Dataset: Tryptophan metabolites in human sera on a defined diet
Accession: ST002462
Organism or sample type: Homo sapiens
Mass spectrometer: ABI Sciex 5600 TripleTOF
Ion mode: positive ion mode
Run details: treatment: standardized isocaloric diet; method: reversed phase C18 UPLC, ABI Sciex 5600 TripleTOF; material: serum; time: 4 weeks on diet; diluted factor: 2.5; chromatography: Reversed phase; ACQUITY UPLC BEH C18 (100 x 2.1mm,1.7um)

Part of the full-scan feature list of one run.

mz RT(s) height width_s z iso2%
179.123 1035 4.8e1 18 - -
88.118 1035 4.6e1 11 - -
56.015 1035 4.5e1 18 - -
105.962 1035 4.1e1 18 - -
300.176 1037 1.2e2 55 - -
299.288 1037 8.7e1 18 - -
372.359 1037 7.2e1 16 - -
442.442 1042 1.6e2 14 - -
469.370 1042 1.5e2 9 - -
311.328 1042 1.4e2 28 - -
226.240 1047 3.7e2 18 - -
301.285 1047 2.8e2 14 - -
198.204 1047 2.5e2 14 - -
184.186 1047 2.4e2 11 - -
135.128 1047 1.5e2 21 - -
142.135 1047 1.3e2 14 - -
137.144 1047 1.2e2 16 - -
165.179 1047 1.1e2 16 - -
177.180 1047 1.1e2 16 - -
123.127 1047 8.7e1 18 - -
205.215 1047 4.1e1 25 - -
240.255 1049 3.2e2 14 - -
427.300 1049 3.1e2 23 - -
212.222 1049 3.1e2 18 - -
163.163 1049 1.8e2 16 - -
125.110 1049 1.0e2 14 - -
156.152 1051 1.7e2 16 - -
95.092 1051 1.5e2 14 - -
451.427 1053 2.0e2 18 - -
406.387 1053 1.1e2 21 - -
139.124 1053 7.5e1 51 - -
447.434 1056 6.4e1 7 - -
411.815 1058 7.4e1 9 - -
108.089 1060 2.7e2 12 - -
351.291 1060 8.9e1 21 - -
219.197 1060 8.1e1 39 - -
67.033 1063 5.0e2 9 - -
370.396 1063 2.9e2 12 1 -
52.021 1063 2.8e2 16 - -
55.045 1063 2.7e2 12 - -
385.374 1063 2.4e2 41 2 -
136.124 1063 1.7e2 14 - -
217.126 1063 1.3e2 16 - -
164.159 1063 4.3e1 9 - -
313.307 1065 3.0e2 11 - -
463.475 1065 6.2e1 9 - -
300.174 1065 6.1e1 46 - -
366.270 1067 2.0e2 9 - -
376.360 1070 9.0e1 18 - -
68.016 1072 5.6e2 21 - -
160.632 1072 4.2e2 16 - -
240.257 1072 9.3e1 25 - -
177.180 1072 7.9e1 18 - -
142.135 1072 6.3e1 16 - -
81.076 1072 3.3e1 34 - -
301.285 1074 3.5e2 9 - -
151.160 1074 2.8e2 11 - -
212.223 1074 2.1e2 16 - -
342.315 1074 1.7e2 25 2 -
165.179 1074 9.1e1 11 - -
226.238 1076 2.1e2 21 - -
270.308 1076 1.9e2 16 - -
184.187 1076 1.5e2 16 - -
170.171 1076 1.4e2 9 - -
137.144 1076 1.1e2 12 - -
128.118 1076 1.1e2 16 - -
371.358 1076 1.0e2 28 - -
356.334 1076 9.7e1 32 - -
481.371 1079 2.7e2 14 - -
221.175 1079 2.3e2 9 - -
198.205 1079 2.1e2 18 - -
149.146 1079 1.9e2 16 - -
385.878 1079 1.9e2 9 - -
491.430 1079 1.7e2 25 - -
449.418 1079 1.6e2 7 - -
261.173 1079 1.5e2 44 - -
393.334 1079 1.3e2 21 - -
191.197 1079 1.2e2 12 - -
250.203 1079 1.2e2 12 - -
279.262 1079 9.4e1 39 - -
395.374 1079 8.9e1 25 - -
121.112 1079 8.7e1 30 - -
261.155 1079 8.5e1 25 - -
352.832 1079 8.4e1 48 - -
111.125 1079 8.3e1 16 - -
370.853 1079 5.8e1 23 - -
257.202 1079 4.8e1 16 - -
235.192 1081 1.5e2 9 - -
371.399 1083 7.4e1 23 - -
344.830 1086 2.0e2 30 - -
383.341 1086 6.3e1 23 - -
447.432 1086 6.2e1 14 - -
187.077 1086 3.9e1 60 - -
69.998 1086 3.1e1 51 - -
283.207 1088 7.5e1 14 - -
369.342 1088 6.5e1 28 - -
371.141 1088 5.2e1 11 - -
303.248 1088 4.3e1 14 - -
53.016 1090 2.5e2 57 - -
427.295 1090 1.1e2 30 - -
54.036 1090 9.2e1 18 - -
391.377 1090 9.1e1 16 - -
372.308 1090 8.6e1 28 - -
443.385 1090 4.6e1 11 - -
158.976 1090 4.2e1 14 - -
279.123 1090 3.6e1 23 - -
149.107 1090 3.6e1 23 - -
269.276 1090 2.8e1 25 - -
367.375 1093 1.7e2 11 - -
429.423 1093 1.3e2 25 - -
449.407 1093 8.8e1 14 - -
261.178 1093 7.4e1 21 - -
205.106 1093 7.0e1 28 - -
283.203 1093 5.2e1 16 - -
97.961 1093 2.8e1 14 - -
308.328 1095 5.0e2 9 1 -
338.378 1095 3.8e2 25 1 -
264.296 1095 3.4e2 28 - -
479.386 1095 1.5e2 25 - -
436.395 1095 8.4e1 14 - -
391.819 1095 7.7e1 23 - -
92.044 1095 6.6e1 30 - -
51.013 1095 6.3e1 14 - -
400.310 1095 5.0e1 23 - -
383.835 1095 4.9e1 32 - -
277.242 1095 4.6e1 21 - -
92.714 1095 4.2e1 18 - -
90.513 1095 3.8e1 23 - -
88.118 1095 3.1e1 16 - -
297.274 1095 2.8e1 14 - -
123.056 1095 2.3e1 21 - -
319.295 1097 2.6e2 16 - -
435.398 1097 6.8e1 18 - -
429.368 1097 6.2e1 25 - -
396.374 1097 5.3e1 25 - -
171.115 1097 4.7e1 16 - -
401.807 1097 3.8e1 14 - -
499.419 1097 2.8e1 23 - -
371.809 1099 2.1e2 23 - -
352.331 1099 1.5e2 14 - -
342.243 1099 1.2e2 30 - -
315.288 1099 1.2e2 44 - -
395.380 1099 6.3e1 21 - -
164.160 1099 5.2e1 18 - -
92.955 1099 5.2e1 32 - -
220.204 1099 4.9e1 16 - -
143.972 1099 4.6e1 23 - -
341.341 1099 4.3e1 9 - -
115.973 1099 4.2e1 23 - -
255.256 1099 3.2e1 18 - -
301.173 1102 5.4e1 32 - -
417.387 1102 4.6e1 21 - -
265.276 1104 1.5e2 21 - -
358.343 1104 1.1e2 14 - -
393.248 1104 8.0e1 25 - -
432.439 1104 7.5e1 23 - -
324.360 1104 6.6e1 18 - -
86.101 1104 2.7e1 23 - -
325.247 1106 3.6e2 11 - -
167.159 1106 1.5e2 11 - -
339.325 1106 1.5e2 9 - -
386.391 1106 9.0e1 18 - -
155.121 1106 8.8e1 16 - -
335.203 1106 7.9e1 14 - -
97.072 1106 4.5e1 11 - -
229.166 1106 2.6e1 14 - -
337.203 1109 5.0e2 11 1 -
225.207 1109 4.3e2 11 - -
211.189 1109 4.1e2 11 1 -
197.172 1109 3.6e2 11 1 -
193.177 1109 3.6e2 9 - -
179.160 1109 3.3e2 11 - -
185.171 1109 3.0e2 9 - -
111.126 1109 2.9e2 14 - -
171.153 1109 2.8e2 11 - -
207.194 1109 2.8e2 11 - -
125.143 1109 2.8e2 11 - -
183.156 1109 2.6e2 9 - -
199.188 1109 2.4e2 14 - -
139.160 1109 2.4e2 9 - -
165.142 1109 2.4e2 11 - -
97.108 1109 2.0e2 14 - -
181.176 1109 1.9e2 11 - -
189.182 1109 1.8e2 9 - -
169.138 1109 1.7e2 9 - -
175.165 1109 1.6e2 11 - -
163.163 1109 1.6e2 9 - -
149.145 1109 1.5e2 14 - -
161.148 1109 1.5e2 9 - -
157.136 1109 1.4e2 9 - -
143.119 1109 1.4e2 9 - -
151.126 1109 1.3e2 11 - -
147.129 1109 1.3e2 14 - -
221.212 1109 1.2e2 9 - -
153.141 1109 1.2e2 14 - -
135.128 1109 1.1e2 9 - -
179.197 1109 1.0e2 9 - -
133.113 1109 1.0e2 9 - -
109.110 1109 1.0e2 11 - -
83.091 1109 9.6e1 9 - -
